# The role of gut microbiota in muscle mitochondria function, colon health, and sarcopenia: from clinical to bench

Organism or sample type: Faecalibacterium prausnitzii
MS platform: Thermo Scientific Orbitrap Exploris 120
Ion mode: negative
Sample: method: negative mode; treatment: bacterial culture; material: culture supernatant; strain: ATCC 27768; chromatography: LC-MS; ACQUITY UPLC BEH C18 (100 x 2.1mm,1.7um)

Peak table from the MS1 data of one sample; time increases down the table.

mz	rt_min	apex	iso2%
502.2	3.63	1.5e5	-
375.2	3.65	2.6e6	-
295.1	3.65	8.7e5	-
633.3	3.65	7.0e5	-
722.9	3.65	6.3e5	-
392.2	3.65	4.6e5	-
869.1	3.65	4.0e5	-
773.3	3.65	3.5e5	-
419.2	3.65	3.5e5	-
785.4	3.65	3.1e5	-
240.1	3.65	2.9e5	-
325.0	3.65	2.2e5	-
83.5	3.65	2.1e5	-
335.1	3.65	1.8e5	-
706.3	3.65	1.8e5	-
898.4	3.65	1.3e5	-
774.4	3.66	7.1e5	-
723.4	3.66	6.0e5	-
774.9	3.66	5.3e5	-
593.3	3.66	4.5e5	-
583.8	3.66	3.7e5	-
334.1	3.66	3.6e5	-
237.1	3.66	3.2e5	-
556.3	3.66	3.2e5	-
590.8	3.66	1.5e5	-
475.2	3.67	1.9e6	-
349.1	3.67	1.6e6	-
217.0	3.67	1.4e6	-
251.1	3.67	1.2e6	-
417.2	3.67	9.1e5	-
571.1	3.67	7.8e5	-
333.1	3.67	7.4e5	-
125.0	3.67	5.8e5	-
286.1	3.67	5.7e5	-
255.2	3.67	5.2e5	-
907.4	3.67	4.7e5	-
552.2	3.67	4.7e5	-
393.1	3.67	3.1e5	-
234.1	3.67	2.7e5	-
599.3	3.67	2.4e5	-
